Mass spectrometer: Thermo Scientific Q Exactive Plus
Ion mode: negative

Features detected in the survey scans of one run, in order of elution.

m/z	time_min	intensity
107.0364	16.64	9.8e4
92.0255	16.64	7.3e4
157.0521	16.64	7.0e4
90.0097	16.70	1.1e5
145.0521	16.72	1.1e5
131.0364	16.72	1.1e5
116.0254	16.72	7.9e4
83.0252	16.72	7.7e4
106.0410	16.76	6.1e5
607.4221	16.76	1.0e5
84.9908	16.81	2.4e5
144.9235	16.83	4.1e5
131.0363	16.83	7.3e4
144.9236	16.87	4.4e5
90.0098	16.87	1.3e5
131.0360	16.87	9.4e4
145.0517	16.87	9.2e4
853.6662	16.87	7.8e4
131.0362	16.90	8.1e4
145.0518	16.90	7.7e4
116.9209	16.93	9.2e4
84.9908	16.95	3.1e5
99.9259	16.95	9.0e4
144.9236	16.96	4.9e5
758.5650	16.98	8.9e4
90.0098	16.98	1.9e5
131.0365	16.98	1.0e5
116.0255	17.00	8.7e4
84.9908	17.00	3.6e5
151.9966	17.01	1.0e5
116.9209	17.02	1.0e5
144.9236	17.02	4.8e5
106.0411	17.03	9.6e5
84.0092	17.06	9.0e5
797.5770	17.09	1.8e5
758.5649	17.09	1.1e5
116.9209	17.10	1.1e5
106.0411	17.11	7.8e5
90.0098	17.11	1.1e5
84.9907	17.14	4.2e5
144.9235	17.15	5.4e5
89.0245	17.15	9.6e4
405.0044	17.15	8.8e4
124.0016	17.16	8.7e5
196.0365	17.16	1.8e5
145.0516	17.16	8.6e4
116.9209	17.19	1.2e5
100.9336	17.20	7.1e5
145.0520	17.20	1.2e5
131.0364	17.20	1.1e5
116.0255	17.20	8.3e4
107.0364	17.20	7.1e4
83.0252	17.21	7.4e4
169.0256	17.21	4.1e5
144.9235	17.24	6.1e5
106.0411	17.24	2.0e5
151.9966	17.24	1.3e5
778.5916	17.26	9.4e4
817.6037	17.28	9.7e4
621.4374	17.30	3.5e5
660.4484	17.30	1.6e5
106.0411	17.31	6.6e5
99.9258	17.32	1.2e5
144.9235	17.33	6.3e5
84.0091	17.36	9.2e5
106.0410	17.36	7.9e5
151.9966	17.36	1.6e5
131.0363	17.36	9.7e4
90.0098	17.36	9.2e4
405.0043	17.36	8.5e4
152.9782	17.37	1.7e5
144.9235	17.40	4.8e5
100.9856	17.40	8.8e4
99.9258	17.41	7.7e4
106.0410	17.42	8.0e5
90.0097	17.42	1.3e5
131.0363	17.42	1.1e5
145.0518	17.42	8.9e4
800.5957	17.44	1.1e5
84.9907	17.45	7.3e5
799.5921	17.47	2.1e5
760.5801	17.47	2.0e5
765.6586	17.47	1.6e5
614.5364	17.47	1.5e5
739.6207	17.47	1.4e5
726.6255	17.47	7.9e4
609.4847	17.47	7.4e4
106.0410	17.48	4.1e5
131.0360	17.48	7.4e4
151.9965	17.49	1.8e5
191.0075	17.53	8.3e5
106.0410	17.53	8.0e5
90.0097	17.53	1.6e5
131.0362	17.53	1.2e5
116.0253	17.53	7.6e4
145.0517	17.53	7.4e4
84.9908	17.54	8.1e5
101.9808	17.54	1.5e5
80.0118	17.54	1.5e5
653.5473	17.54	4.3e5
